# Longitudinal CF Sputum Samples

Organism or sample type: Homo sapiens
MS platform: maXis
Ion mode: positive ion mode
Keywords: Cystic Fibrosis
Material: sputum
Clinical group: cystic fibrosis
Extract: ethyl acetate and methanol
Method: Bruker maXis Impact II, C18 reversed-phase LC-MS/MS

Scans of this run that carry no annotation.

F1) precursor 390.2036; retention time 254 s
Ion m/z | Rel. Int.
---: | ---:
88.0404 | 65
120.0813 | 999
129.1026 | 78
136.0749 | 267
143.0792 | 144
166.0872 | 76
170.0556 | 65
183.1479 | 103
185.1711 | 69
197.1246 | 125
243.1304 | 71
248.0076 | 62
277.1609 | 69
308.1665 | 74

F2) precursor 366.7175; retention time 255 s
Ion m/z | Rel. Int.
---: | ---:
120.0797 | 999
143.1161 | 379
157.0987 | 358
167.0800 | 315
171.1132 | 343
185.0903 | 164
217.1310 | 389
218.1421 | 135
219.1477 | 143
229.1311 | 192
245.1287 | 188
280.1631 | 142
314.1494 | 258
332.1597 | 159

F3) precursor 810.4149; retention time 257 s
Ion m/z | Rel. Int.
---: | ---:
215.1361 | 198
243.1709 | 143
260.1940 | 137
415.2525 | 604
427.2255 | 146
429.2129 | 138
562.3193 | 195
563.3216 | 160
742.3741 | 189
752.3814 | 155
807.3848 | 191
807.4376 | 177
808.4105 | 143
810.4151 | 999

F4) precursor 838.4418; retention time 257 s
Ion m/z | Rel. Int.
---: | ---:
171.1137 | 100
182.0802 | 152
187.0883 | 157
215.1394 | 122
228.1340 | 147
229.1566 | 198
230.1157 | 118
447.2144 | 100
455.1699 | 90
474.1835 | 97
516.2320 | 126
522.2758 | 130
836.3431 | 102
838.4406 | 999

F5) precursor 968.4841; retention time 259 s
Ion m/z | Rel. Int.
---: | ---:
116.0690 | 90
261.1488 | 154
440.2511 | 83
514.2980 | 73
541.2643 | 71
743.4319 | 77
844.3713 | 73
895.3962 | 74
936.1128 | 75
964.8574 | 121
965.4955 | 74
965.5715 | 75
966.4907 | 144
968.4821 | 999

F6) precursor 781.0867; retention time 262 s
Ion m/z | Rel. Int.
---: | ---:
159.0894 | 129
200.1379 | 691
228.1344 | 553
357.2060 | 151
705.0469 | 853
705.3781 | 999
705.7117 | 217
706.0446 | 478
706.3785 | 201
778.3887 | 144
778.4202 | 166
778.4589 | 145
778.9075 | 171
779.4255 | 180

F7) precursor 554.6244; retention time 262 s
Ion m/z | Rel. Int.
---: | ---:
86.0955 | 201
120.0800 | 782
165.0994 | 195
201.1227 | 295
202.0768 | 227
229.1521 | 913
230.0768 | 871
259.1062 | 385
276.1332 | 999
277.1319 | 270
279.1676 | 291
343.1586 | 321
389.2190 | 425
522.2939 | 234

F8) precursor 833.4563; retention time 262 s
Ion m/z | Rel. Int.
---: | ---:
215.1373 | 354
486.2536 | 214
509.2744 | 150
584.8197 | 334
585.3182 | 271
614.3450 | 205
635.3537 | 153
665.3695 | 363
665.8715 | 311
666.3788 | 202
800.4274 | 230
831.4321 | 999
831.9305 | 579
833.4526 | 537

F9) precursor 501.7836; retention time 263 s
Ion m/z | Rel. Int.
---: | ---:
86.0966 | 430
159.0905 | 999
159.1090 | 580
187.1059 | 190
203.1386 | 456
215.1414 | 100
243.1374 | 106
272.1764 | 228
297.1510 | 214
300.1685 | 120
315.1671 | 174
373.1862 | 529
374.1920 | 114
486.2642 | 173

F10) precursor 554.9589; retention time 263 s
Ion m/z | Rel. Int.
---: | ---:
120.0803 | 451
165.1010 | 264
166.0848 | 74
201.1255 | 64
202.0831 | 147
229.1520 | 122
230.0757 | 181
259.1055 | 165
263.1350 | 70
276.1339 | 999
277.1376 | 129
279.1697 | 355
343.1623 | 85
389.2172 | 150

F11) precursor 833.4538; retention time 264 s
Ion m/z | Rel. Int.
---: | ---:
215.1348 | 210
229.1557 | 90
552.3358 | 85
584.8256 | 297
585.3289 | 124
614.8325 | 111
615.3577 | 86
665.3696 | 142
665.8494 | 86
830.4205 | 156
830.7635 | 130
831.0776 | 87
831.4395 | 729
831.9352 | 999

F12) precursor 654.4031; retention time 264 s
Ion m/z | Rel. Int.
---: | ---:
86.0979 | 198
120.0793 | 114
200.1400 | 173
201.1232 | 246
215.1355 | 140
229.1170 | 684
263.1395 | 137
316.1463 | 144
341.2208 | 268
342.2017 | 999
343.2040 | 171
441.2686 | 280
570.3638 | 157
652.3552 | 111

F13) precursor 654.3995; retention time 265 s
Ion m/z | Rel. Int.
---: | ---:
201.1225 | 245
213.1649 | 180
229.1166 | 480
229.1523 | 357
243.1681 | 221
245.1324 | 175
327.2429 | 171
342.2005 | 999
344.1426 | 180
353.1705 | 189
434.2631 | 216
441.2675 | 204
442.2767 | 203
652.3339 | 317

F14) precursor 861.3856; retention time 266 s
Ion m/z | Rel. Int.
---: | ---:
196.0899 | 198
215.1331 | 172
263.1382 | 284
441.1808 | 168
620.3486 | 217
625.8113 | 167
710.2923 | 203
752.6285 | 166
829.6602 | 188
858.3860 | 241
858.9577 | 213
859.4166 | 168
859.4786 | 366
861.3832 | 999

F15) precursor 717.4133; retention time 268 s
Ion m/z | Rel. Int.
---: | ---:
229.1519 | 295
245.1350 | 136
358.2164 | 347
359.1774 | 175
458.2379 | 135
471.2971 | 221
472.2541 | 222
472.2910 | 127
473.2967 | 141
571.3241 | 400
572.3345 | 132
600.3397 | 231
601.3472 | 152
717.4120 | 999

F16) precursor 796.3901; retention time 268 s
Ion m/z | Rel. Int.
---: | ---:
169.1326 | 188
213.0864 | 636
215.1365 | 133
229.1535 | 999
312.1870 | 113
344.1242 | 231
373.1517 | 126
392.1478 | 112
437.2007 | 414
486.2310 | 197
492.2368 | 199
568.2407 | 174
572.2697 | 244
714.3580 | 110

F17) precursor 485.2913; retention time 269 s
Ion m/z | Rel. Int.
---: | ---:
86.0968 | 446
120.0819 | 366
141.1023 | 215
169.1021 | 322
169.1339 | 272
197.1265 | 308
198.0747 | 230
199.1796 | 234
227.1718 | 365
229.1536 | 999
245.0924 | 194
316.1596 | 223
365.2122 | 375
431.2037 | 206

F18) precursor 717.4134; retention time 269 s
Ion m/z | Rel. Int.
---: | ---:
229.1535 | 331
246.0908 | 339
263.1372 | 204
358.2149 | 215
359.1743 | 864
360.1736 | 316
440.2874 | 201
458.2372 | 214
472.2599 | 765
473.2560 | 180
554.2986 | 173
571.3239 | 999
572.3345 | 350
717.4146 | 515

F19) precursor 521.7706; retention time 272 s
Ion m/z | Rel. Int.
---: | ---:
120.0805 | 999
201.1241 | 80
215.1188 | 85
217.1355 | 190
245.1310 | 229
249.1200 | 213
263.1404 | 269
267.1325 | 190
279.1682 | 150
358.2109 | 108
360.1655 | 75
417.2575 | 197
512.7675 | 159
513.2564 | 89

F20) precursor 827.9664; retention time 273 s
Ion m/z | Rel. Int.
---: | ---:
120.0807 | 190
279.1337 | 225
316.1477 | 238
429.2340 | 278
475.2528 | 292
500.2721 | 603
501.2726 | 262
713.3835 | 231
729.3849 | 163
762.4180 | 182
762.9173 | 177
763.4158 | 221
825.4177 | 164
827.9639 | 999

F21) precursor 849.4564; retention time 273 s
Ion m/z | Rel. Int.
---: | ---:
249.1219 | 112
475.2501 | 200
558.2139 | 146
574.2748 | 258
575.2949 | 124
663.8414 | 82
671.3112 | 100
784.3995 | 76
791.9382 | 79
808.0027 | 176
815.4848 | 166
846.9566 | 85
847.4534 | 151
849.4590 | 999

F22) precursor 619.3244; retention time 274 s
Ion m/z | Rel. Int.
---: | ---:
120.0835 | 315
129.1013 | 172
136.0744 | 182
159.0901 | 177
170.0575 | 197
199.1813 | 286
207.1113 | 653
215.1365 | 230
228.1332 | 225
229.1160 | 196
235.1049 | 220
239.1191 | 180
302.1486 | 999
524.2825 | 172

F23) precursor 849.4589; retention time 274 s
Ion m/z | Rel. Int.
---: | ---:
249.1293 | 144
476.2581 | 114
552.3499 | 114
574.2922 | 320
784.3804 | 123
792.4330 | 120
808.0101 | 175
815.4724 | 169
830.8147 | 121
845.9660 | 117
846.9431 | 157
847.3920 | 190
847.4647 | 169
849.4630 | 999

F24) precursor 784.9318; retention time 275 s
Ion m/z | Rel. Int.
---: | ---:
186.1229 | 216
214.1165 | 392
279.1747 | 198
313.1854 | 512
554.3174 | 165
631.8539 | 199
645.8546 | 272
646.3461 | 224
646.8604 | 288
702.3944 | 348
702.8936 | 274
782.4124 | 267
783.3949 | 333
784.9315 | 999

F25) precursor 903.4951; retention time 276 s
Ion m/z | Rel. Int.
---: | ---:
342.2067 | 124
441.2723 | 108
477.2695 | 172
478.2713 | 65
588.3295 | 153
589.3455 | 165
600.9620 | 65
637.3660 | 112
643.2666 | 67
677.8369 | 67
771.4384 | 89
843.9739 | 88
888.4598 | 69
903.4951 | 999

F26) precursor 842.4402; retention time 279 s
Ion m/z | Rel. Int.
---: | ---:
229.1577 | 107
276.1331 | 102
364.1463 | 166
477.2415 | 151
576.3012 | 168
577.2996 | 138
717.3111 | 97
760.4050 | 109
760.9135 | 98
839.9451 | 97
840.4208 | 132
840.4663 | 109
840.7415 | 100
842.4442 | 999

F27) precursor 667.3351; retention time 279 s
Ion m/z | Rel. Int.
---: | ---:
120.0798 | 124
173.1286 | 999
201.1231 | 671
233.1711 | 126
384.2267 | 129
428.2832 | 263
429.2825 | 152
443.2497 | 192
588.7904 | 148
591.3391 | 214
592.3496 | 157
615.3000 | 123
659.0375 | 171
665.3660 | 240

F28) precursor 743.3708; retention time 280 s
Ion m/z | Rel. Int.
---: | ---:
104.0528 | 175
229.1543 | 245
245.1866 | 276
246.0911 | 255
315.1241 | 224
480.1825 | 218
493.1757 | 172
506.2551 | 159
677.3217 | 166
677.3911 | 189
679.3469 | 198
733.8687 | 178
741.3889 | 199
743.3661 | 999

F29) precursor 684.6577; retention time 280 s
Ion m/z | Rel. Int.
---: | ---:
136.0777 | 287
159.0905 | 216
229.1201 | 287
229.1533 | 341
247.1087 | 999
263.1373 | 603
328.1851 | 188
342.2086 | 200
425.7727 | 145
441.2636 | 143
455.2833 | 247
554.3561 | 153
555.3593 | 159
681.0143 | 147

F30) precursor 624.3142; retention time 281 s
Ion m/z | Rel. Int.
---: | ---:
185.1659 | 298
186.1704 | 123
202.0813 | 120
213.1594 | 263
215.1359 | 92
229.1550 | 92
247.1111 | 999
248.1165 | 93
285.1418 | 106
340.1657 | 93
462.2485 | 134
557.0735 | 106
585.2776 | 100
622.0322 | 197

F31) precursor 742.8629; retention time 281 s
Ion m/z | Rel. Int.
---: | ---:
201.0665 | 64
246.0896 | 240
333.1197 | 150
417.2447 | 145
448.2150 | 81
462.1728 | 71
480.1876 | 109
564.3149 | 169
579.2589 | 103
677.3263 | 85
733.8570 | 86
734.3558 | 99
734.8552 | 92
742.8617 | 999

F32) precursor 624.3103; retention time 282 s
Ion m/z | Rel. Int.
---: | ---:
120.0800 | 45
150.0548 | 46
185.1634 | 257
213.1598 | 72
215.1404 | 54
247.1115 | 999
248.1100 | 90
249.1099 | 48
441.2628 | 37
487.2685 | 49
505.2366 | 34
604.3023 | 37
622.0359 | 114
624.3099 | 87

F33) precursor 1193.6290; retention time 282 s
Ion m/z | Rel. Int.
---: | ---:
276.1299 | 78
519.2733 | 99
640.4157 | 154
820.3997 | 83
860.9389 | 78
933.4885 | 110
958.0087 | 86
1000.3176 | 79
1062.5449 | 75
1098.5380 | 82
1175.6400 | 83
1176.6300 | 97
1191.6332 | 81
1193.6243 | 999

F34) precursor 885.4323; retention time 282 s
Ion m/z | Rel. Int.
---: | ---:
215.1381 | 139
229.1539 | 574
363.1692 | 222
434.1767 | 126
543.9462 | 115
621.3354 | 122
626.2910 | 157
725.3853 | 146
796.9034 | 234
797.3780 | 221
832.4031 | 214
832.9052 | 110
883.7052 | 105
885.4334 | 999

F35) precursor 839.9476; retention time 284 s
Ion m/z | Rel. Int.
---: | ---:
267.1315 | 260
329.1804 | 199
381.1765 | 293
412.2191 | 226
440.2124 | 591
494.2558 | 201
539.2800 | 820
540.2841 | 201
756.9074 | 382
757.4102 | 312
796.8927 | 212
830.9335 | 308
831.4373 | 270
839.9436 | 999

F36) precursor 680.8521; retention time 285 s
Ion m/z | Rel. Int.
---: | ---:
120.0802 | 260
166.0836 | 159
173.0930 | 153
226.1267 | 163
279.1724 | 191
339.1970 | 212
342.2023 | 170
403.1448 | 227
504.2769 | 999
505.2875 | 253
516.2326 | 184
517.2286 | 276
541.7716 | 271
629.3107 | 319

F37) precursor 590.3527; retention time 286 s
Ion m/z | Rel. Int.
---: | ---:
200.1370 | 277
201.1250 | 299
212.1009 | 290
228.1319 | 241
229.1163 | 783
230.1212 | 163
325.1909 | 321
341.2210 | 593
342.2012 | 999
343.2039 | 301
440.2849 | 235
441.2675 | 465
442.2665 | 543
509.2707 | 211

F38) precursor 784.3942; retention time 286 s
Ion m/z | Rel. Int.
---: | ---:
207.1130 | 260
219.0995 | 169
263.1393 | 153
276.1170 | 294
601.3116 | 152
624.8262 | 356
625.3204 | 200
625.8283 | 172
655.3279 | 149
739.8640 | 235
740.8746 | 139
745.3860 | 164
782.5023 | 147
784.3926 | 999

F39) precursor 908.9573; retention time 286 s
Ion m/z | Rel. Int.
---: | ---:
229.1504 | 156
425.2686 | 274
527.7604 | 112
571.3397 | 212
654.3592 | 169
655.3753 | 106
682.3570 | 999
683.3500 | 261
860.3868 | 116
905.9381 | 168
906.7255 | 124
906.9283 | 208
907.4141 | 119
908.9506 | 156

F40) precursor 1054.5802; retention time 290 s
Ion m/z | Rel. Int.
---: | ---:
406.2004 | 102
419.2343 | 169
518.2975 | 278
537.2926 | 129
631.3823 | 326
632.3851 | 91
647.3377 | 96
760.4251 | 452
761.4208 | 191
824.4883 | 86
923.4866 | 317
924.4967 | 122
925.4951 | 129
1054.5853 | 999

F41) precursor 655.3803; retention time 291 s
Ion m/z | Rel. Int.
---: | ---:
212.1020 | 292
246.0901 | 526
325.1851 | 291
359.1743 | 949
425.2406 | 217
440.2881 | 268
442.2666 | 999
458.2388 | 260
472.2588 | 730
509.2752 | 258
554.3015 | 227
571.3231 | 560
572.3246 | 232
622.3558 | 214

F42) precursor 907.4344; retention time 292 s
Ion m/z | Rel. Int.
---: | ---:
276.1242 | 58
333.1310 | 67
347.1612 | 41
486.2303 | 44
616.3515 | 47
682.3523 | 51
734.8615 | 47
769.3923 | 40
862.4030 | 52
862.9115 | 41
892.4380 | 58
898.4211 | 83
904.4769 | 40
907.4315 | 999

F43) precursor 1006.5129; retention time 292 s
Ion m/z | Rel. Int.
---: | ---:
242.1541 | 80
316.1678 | 72
356.6967 | 74
555.2839 | 84
719.3297 | 78
856.4332 | 97
884.8038 | 77
887.4399 | 73
943.9879 | 135
955.4467 | 87
965.4346 | 87
966.4727 | 93
1004.8288 | 97
1006.5156 | 999

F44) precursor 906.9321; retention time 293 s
Ion m/z | Rel. Int.
---: | ---:
187.0704 | 68
219.0956 | 30
246.0878 | 42
276.1175 | 63
333.1193 | 55
347.1559 | 70
579.2640 | 50
745.3998 | 48
769.3954 | 72
769.8732 | 39
797.8892 | 30
862.9167 | 69
892.4380 | 31
906.9333 | 999

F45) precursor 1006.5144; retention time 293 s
Ion m/z | Rel. Int.
---: | ---:
204.0805 | 93
218.1413 | 88
661.3066 | 152
702.7286 | 106
873.2556 | 89
883.2670 | 95
920.3118 | 98
923.4540 | 131
925.9215 | 106
934.9770 | 99
943.9899 | 170
1002.5549 | 103
1003.0264 | 138
1006.5120 | 999

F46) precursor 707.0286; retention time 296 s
Ion m/z | Rel. Int.
---: | ---:
159.0921 | 121
199.1271 | 151
219.0828 | 126
229.1529 | 999
230.1597 | 214
243.1499 | 136
246.0865 | 392
263.1455 | 133
279.1708 | 124
596.0753 | 125
639.3328 | 141
675.4932 | 136
703.3958 | 142
704.0235 | 174

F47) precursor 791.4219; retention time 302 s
Ion m/z | Rel. Int.
---: | ---:
86.0968 | 200
136.0755 | 126
184.0676 | 123
340.2522 | 117
502.2800 | 127
605.5496 | 999
606.5525 | 356
640.4015 | 97
761.4252 | 149
776.3795 | 97
787.2953 | 127
789.6323 | 109
789.7579 | 196
791.4216 | 330

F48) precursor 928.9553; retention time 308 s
Ion m/z | Rel. Int.
---: | ---:
373.1881 | 75
417.2472 | 60
618.2758 | 85
703.2656 | 58
820.9105 | 63
828.4148 | 108
836.4781 | 97
883.2766 | 66
903.4398 | 64
920.4496 | 62
920.9612 | 79
926.5040 | 91
926.9968 | 90
928.9547 | 999

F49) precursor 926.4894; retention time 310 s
Ion m/z | Rel. Int.
---: | ---:
249.1306 | 30
732.9154 | 37
787.4265 | 30
835.9507 | 55
836.4655 | 36
845.8170 | 40
858.4528 | 36
863.9152 | 38
922.0108 | 999
922.5385 | 40
923.0090 | 638
923.9244 | 33
924.0096 | 160
926.4991 | 32

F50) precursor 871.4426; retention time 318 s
Ion m/z | Rel. Int.
---: | ---:
216.0980 | 142
381.1779 | 486
382.1856 | 128
476.2549 | 148
494.2545 | 238
495.2642 | 138
607.3300 | 150
671.3630 | 142
778.3995 | 127
778.9229 | 123
851.4536 | 311
851.9311 | 152
860.9553 | 270
871.4422 | 999

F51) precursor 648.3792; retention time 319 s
Ion m/z | Rel. Int.
---: | ---:
86.0940 | 106
136.0813 | 101
229.1541 | 999
230.1539 | 311
244.0975 | 109
276.1265 | 156
315.1834 | 112
400.2557 | 136
470.2823 | 136
485.2708 | 114
523.7437 | 113
540.2462 | 111
598.3537 | 106
640.3691 | 173

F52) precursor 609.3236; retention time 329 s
Ion m/z | Rel. Int.
---: | ---:
136.0761 | 999
188.1007 | 177
200.1017 | 128
209.0786 | 132
216.0955 | 238
253.1191 | 147
299.1696 | 133
473.7396 | 170
473.7822 | 124
522.7827 | 214
545.7660 | 131
582.2879 | 133
596.3824 | 139
607.3394 | 183

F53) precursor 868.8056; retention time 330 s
Ion m/z | Rel. Int.
---: | ---:
127.0869 | 420
175.0888 | 438
203.0910 | 465
345.1976 | 885
373.1895 | 617
508.7829 | 551
618.2822 | 558
705.3935 | 400
804.4427 | 407
813.4384 | 389
813.7861 | 682
865.4465 | 410
867.2233 | 407
868.8105 | 999

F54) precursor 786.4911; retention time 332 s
Ion m/z | Rel. Int.
---: | ---:
184.0725 | 330
185.0790 | 122
237.1253 | 189
520.3163 | 137
603.5262 | 388
604.5478 | 228
605.5455 | 999
648.4095 | 109
690.4017 | 122
720.3880 | 127
729.1916 | 150
781.8813 | 130
782.3995 | 134
786.4908 | 616

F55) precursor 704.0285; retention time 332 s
Ion m/z | Rel. Int.
---: | ---:
120.0809 | 185
184.0724 | 999
186.1231 | 107
293.1704 | 91
339.2910 | 146
415.2177 | 105
434.2365 | 142
548.3339 | 123
606.9629 | 111
661.3594 | 126
665.3497 | 97
697.3677 | 91
701.5658 | 136
704.0300 | 108

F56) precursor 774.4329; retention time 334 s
Ion m/z | Rel. Int.
---: | ---:
136.0742 | 138
184.0735 | 999
243.1372 | 114
279.1737 | 106
473.3046 | 121
500.9799 | 96
546.2719 | 92
625.0818 | 94
673.6993 | 103
679.3818 | 110
693.8785 | 166
718.3561 | 98
753.3102 | 97
772.6131 | 217

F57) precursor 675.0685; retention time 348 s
Ion m/z | Rel. Int.
---: | ---:
117.0959 | 101
120.0790 | 112
184.0728 | 999
185.0785 | 132
186.0822 | 115
227.0998 | 114
256.2017 | 86
457.2710 | 186
563.8475 | 88
598.3040 | 83
616.2988 | 87
640.3580 | 83
670.3820 | 115
672.0164 | 89

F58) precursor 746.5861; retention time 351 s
Ion m/z | Rel. Int.
---: | ---:
86.0989 | 131
184.0737 | 872
308.2943 | 124
581.6389 | 60
603.5383 | 145
604.5409 | 96
605.5491 | 999
606.5497 | 502
607.5602 | 96
742.5910 | 105
742.7628 | 95
742.9545 | 97
743.1624 | 168
744.5859 | 191

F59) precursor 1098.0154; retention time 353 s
Ion m/z | Rel. Int.
---: | ---:
244.1413 | 72
269.1092 | 107
512.2393 | 70
659.3322 | 66
705.3169 | 72
871.8448 | 70
873.4316 | 71
928.7125 | 65
932.0778 | 77
984.0890 | 70
1044.9852 | 85
1045.4744 | 69
1054.3339 | 79
1098.0201 | 999

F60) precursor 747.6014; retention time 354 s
Ion m/z | Rel. Int.
---: | ---:
184.0733 | 999
185.0773 | 86
470.7468 | 52
545.2949 | 34
603.5367 | 66
604.5349 | 47
605.5526 | 729
606.5526 | 239
607.5588 | 62
608.5570 | 46
744.5846 | 103
744.9974 | 55
745.5908 | 87
747.6108 | 224

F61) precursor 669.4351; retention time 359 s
Ion m/z | Rel. Int.
---: | ---:
138.0549 | 999
186.0841 | 326
186.1195 | 390
187.0730 | 316
204.0826 | 551
264.2746 | 804
366.1416 | 347
394.2207 | 268
453.3444 | 354
529.2523 | 349
566.4294 | 789
612.5982 | 362
617.3352 | 296
630.6059 | 458

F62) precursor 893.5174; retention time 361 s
Ion m/z | Rel. Int.
---: | ---:
221.0752 | 84
229.1534 | 999
230.1568 | 153
585.3245 | 154
613.5162 | 81
625.3799 | 82
629.5552 | 144
630.5553 | 164
631.5547 | 83
640.3720 | 118
735.9242 | 76
811.4814 | 113
868.4977 | 85
869.5090 | 83

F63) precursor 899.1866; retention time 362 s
Ion m/z | Rel. Int.
---: | ---:
229.1550 | 999
230.1599 | 166
428.2471 | 102
585.3250 | 108
627.5331 | 122
703.3870 | 166
704.3951 | 108
788.2408 | 116
820.7863 | 112
861.9941 | 119
868.5084 | 152
869.5004 | 106
893.1495 | 107
896.2909 | 139

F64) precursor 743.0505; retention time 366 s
Ion m/z | Rel. Int.
---: | ---:
184.0732 | 999
267.1140 | 94
337.2745 | 72
415.2065 | 177
437.1902 | 505
438.1974 | 168
536.2552 | 85
558.3147 | 90
603.5394 | 126
605.5502 | 931
606.5513 | 106
669.3611 | 73
734.8681 | 76
740.4658 | 91

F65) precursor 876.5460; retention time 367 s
Ion m/z | Rel. Int.
---: | ---:
187.1436 | 167
215.1401 | 111
264.2673 | 251
265.2727 | 82
266.2835 | 79
282.2781 | 575
283.2799 | 157
300.2882 | 136
343.1968 | 157
444.3315 | 349
445.3365 | 92
462.3405 | 999
463.3431 | 240
464.3507 | 65

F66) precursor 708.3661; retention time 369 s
Ion m/z | Rel. Int.
---: | ---:
119.0889 | 71
135.0791 | 148
136.0745 | 87
147.1179 | 81
159.0897 | 95
161.0999 | 77
184.0765 | 104
243.1160 | 73
268.2272 | 91
437.1945 | 999
438.1979 | 115
609.0433 | 94
629.8494 | 78
678.6194 | 91

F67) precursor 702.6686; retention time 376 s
Ion m/z | Rel. Int.
---: | ---:
184.0721 | 999
185.0739 | 67
255.0947 | 74
273.1050 | 75
302.1424 | 44
339.2845 | 199
340.2945 | 44
358.1897 | 44
364.2573 | 94
386.1923 | 54
415.2072 | 49
512.2445 | 62
659.3087 | 60
660.3205 | 53

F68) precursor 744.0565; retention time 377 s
Ion m/z | Rel. Int.
---: | ---:
136.0733 | 98
184.0726 | 999
185.0775 | 87
243.1136 | 47
302.1319 | 64
339.2893 | 57
348.1918 | 89
419.2272 | 43
596.3253 | 41
603.5317 | 141
604.5308 | 73
605.5476 | 837
606.5464 | 230
645.3195 | 46

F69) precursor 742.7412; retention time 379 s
Ion m/z | Rel. Int.
---: | ---:
136.0743 | 71
184.0719 | 945
277.1536 | 84
332.1501 | 57
383.1665 | 115
385.1833 | 62
474.2570 | 249
476.3104 | 61
603.5314 | 284
604.5558 | 69
605.5488 | 999
606.5575 | 91
669.3445 | 69
725.8901 | 60

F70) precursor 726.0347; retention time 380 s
Ion m/z | Rel. Int.
---: | ---:
136.0748 | 297
184.0744 | 216
186.0766 | 164
249.1588 | 422
277.1557 | 299
337.2696 | 999
338.2747 | 229
339.2830 | 580
363.2872 | 637
364.2612 | 192
392.2874 | 368
585.5230 | 228
587.5292 | 284
726.0302 | 401

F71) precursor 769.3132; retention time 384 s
Ion m/z | Rel. Int.
---: | ---:
184.0729 | 999
185.0786 | 39
330.2793 | 49
335.2411 | 38
341.3090 | 62
447.1310 | 46
505.1430 | 54
511.2890 | 42
627.5343 | 156
628.5386 | 50
629.5436 | 136
630.5458 | 68
631.5620 | 62
769.3130 | 71

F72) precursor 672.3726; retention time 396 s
Ion m/z | Rel. Int.
---: | ---:
124.9997 | 74
129.0972 | 50
138.0549 | 160
139.0561 | 58
162.0774 | 159
184.0730 | 999
185.0766 | 70
264.2664 | 169
265.2715 | 64
282.2774 | 59
339.2887 | 323
340.2928 | 121
479.1844 | 48
630.6099 | 57

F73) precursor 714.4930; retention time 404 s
Ion m/z | Rel. Int.
---: | ---:
184.0751 | 276
211.1293 | 29
253.2644 | 59
264.2662 | 39
282.2779 | 999
283.2810 | 357
284.2854 | 50
300.2841 | 67
313.2693 | 60
337.2793 | 50
339.2877 | 140
340.2961 | 37
393.2863 | 29
577.5122 | 29

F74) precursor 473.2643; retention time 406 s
Ion m/z | Rel. Int.
---: | ---:
123.1164 | 22
145.0592 | 24
176.9969 | 56
178.1023 | 23
313.2730 | 124
364.9756 | 21
415.2209 | 54
433.2295 | 999
434.2301 | 51
449.1977 | 28
467.2086 | 39

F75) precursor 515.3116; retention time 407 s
Ion m/z | Rel. Int.
---: | ---:
86.0970 | 43
104.1068 | 328
146.9822 | 67
240.0984 | 23
313.2693 | 69
459.2473 | 999
460.2468 | 48
478.2577 | 25
478.3269 | 80
485.7800 | 44
486.2750 | 30
486.7744 | 22
515.3123 | 116

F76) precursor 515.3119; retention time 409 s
Ion m/z | Rel. Int.
---: | ---:
104.1049 | 152
137.0618 | 34
141.0535 | 62
146.9815 | 44
177.1607 | 29
184.0718 | 36
237.1526 | 38
240.0981 | 31
313.2732 | 102
327.2925 | 36
415.2216 | 41
459.2462 | 999
475.2102 | 36
515.3063 | 62

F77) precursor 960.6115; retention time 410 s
Ion m/z | Rel. Int.
---: | ---:
339.2879 | 999
340.2919 | 240
341.2967 | 23
480.3065 | 280
481.3109 | 102

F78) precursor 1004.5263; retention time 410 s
Ion m/z | Rel. Int.
---: | ---:
136.0761 | 33
184.0709 | 66
283.1266 | 32
339.2871 | 93
414.1678 | 50
415.1712 | 31
480.3053 | 215
481.3108 | 50
518.3157 | 36
522.3524 | 999
523.3564 | 371
524.2917 | 44
524.3647 | 47
910.4894 | 39

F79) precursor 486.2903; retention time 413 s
Ion m/z | Rel. Int.
---: | ---:
81.0670 | 31
98.9834 | 99
123.0406 | 33
155.0098 | 118
158.0743 | 24
165.0925 | 21
179.1806 | 23
239.2342 | 28
240.2818 | 27
247.0580 | 24
275.2675 | 27
313.2726 | 999
314.2755 | 241
340.2927 | 50

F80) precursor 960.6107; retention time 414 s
Ion m/z | Rel. Int.
---: | ---:
339.2879 | 433
340.2910 | 87
419.2542 | 41
462.2952 | 222
463.2982 | 36
480.3070 | 999
481.3106 | 287
482.3120 | 66
482.3600 | 143
483.3626 | 28

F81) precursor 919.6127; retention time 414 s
Ion m/z | Rel. Int.
---: | ---:
216.0633 | 67
339.2905 | 504
340.2887 | 150
397.2691 | 250
422.3024 | 149
423.3074 | 58
440.3117 | 999
441.3137 | 239
462.2947 | 214
463.3035 | 59
480.3062 | 989
481.3151 | 357
482.3569 | 172
656.5671 | 55

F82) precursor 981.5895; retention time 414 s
Ion m/z | Rel. Int.
---: | ---:
339.2849 | 71
459.2459 | 114
462.2940 | 76
480.3056 | 96
481.3104 | 37
481.3358 | 35
482.3582 | 113
483.3547 | 63
498.3443 | 45
502.2881 | 999
503.2952 | 201
504.3391 | 284
505.3472 | 85
544.3226 | 34

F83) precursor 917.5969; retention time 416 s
Ion m/z | Rel. Int.
---: | ---:
104.1066 | 61
266.2846 | 27
339.2885 | 309
340.2917 | 92
419.2519 | 27
420.2795 | 29
438.2965 | 355
439.2964 | 63
462.2938 | 132
463.2973 | 26
480.3073 | 643
481.3105 | 156
482.3578 | 999
483.3624 | 254

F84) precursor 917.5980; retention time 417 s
Ion m/z | Rel. Int.
---: | ---:
104.1073 | 53
339.2882 | 257
340.2914 | 49
438.2972 | 215
439.2992 | 35
462.2986 | 82
480.3065 | 359
480.3400 | 414
481.3098 | 135
481.3463 | 66
482.3594 | 999
483.3625 | 151
484.3673 | 42
544.3384 | 49

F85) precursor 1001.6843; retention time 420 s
Ion m/z | Rel. Int.
---: | ---:
136.0734 | 118
187.1504 | 171
215.1331 | 107
396.1569 | 121
414.1617 | 152
429.3215 | 109
444.2584 | 102
480.3451 | 273
481.3437 | 126
510.3744 | 97
522.3569 | 999
523.3530 | 332
524.3602 | 107
1001.6784 | 137

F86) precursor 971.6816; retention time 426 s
Ion m/z | Rel. Int.
---: | ---:
104.1076 | 62
264.2665 | 193
464.3133 | 80
506.3225 | 85
506.3620 | 135
508.3734 | 999
509.3781 | 266
510.3558 | 247
511.3606 | 48
612.6072 | 51
630.6163 | 341
631.6177 | 162
954.7278 | 82
955.7291 | 79

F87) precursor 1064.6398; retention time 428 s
Ion m/z | Rel. Int.
---: | ---:
173.0219 | 28
204.0825 | 26
366.1403 | 51
446.3028 | 44
464.3115 | 999
465.3174 | 296
466.3276 | 162
467.3355 | 49
520.5058 | 33
549.3838 | 32
605.5458 | 30
768.5722 | 56
769.5975 | 24
795.6132 | 29

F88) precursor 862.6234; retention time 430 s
Ion m/z | Rel. Int.
---: | ---:
184.0731 | 302
264.2697 | 828
265.2683 | 250
502.4920 | 328
504.4995 | 135
520.5076 | 999
521.5094 | 376
522.5115 | 116
603.5310 | 540
604.5375 | 266
605.5473 | 396
606.5479 | 91
844.6125 | 306
845.6146 | 136

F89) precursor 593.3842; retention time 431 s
Ion m/z | Rel. Int.
---: | ---:
104.1097 | 236
130.0847 | 270
200.1381 | 618
260.1966 | 354
268.2254 | 715
373.2782 | 175
382.2714 | 304
450.3335 | 284
467.3609 | 210
495.3614 | 258
544.3499 | 999
545.3635 | 263
577.1334 | 504
578.1334 | 233

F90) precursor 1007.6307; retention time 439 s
Ion m/z | Rel. Int.
---: | ---:
136.0711 | 143
283.1295 | 80
339.2890 | 214
341.2057 | 77
341.3031 | 999
342.3116 | 227
343.2003 | 74
480.3064 | 91
482.3213 | 436
483.3231 | 90
508.2970 | 80
524.3762 | 117
525.3722 | 80
526.3186 | 109

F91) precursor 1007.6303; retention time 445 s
Ion m/z | Rel. Int.
---: | ---:
184.0761 | 30
341.3023 | 321
342.3032 | 47
421.2686 | 57
464.3135 | 172
465.3142 | 52
482.3233 | 999
483.3265 | 325
484.3287 | 57
524.3691 | 328
525.3714 | 87
526.2796 | 81
527.3127 | 41
1001.5906 | 30
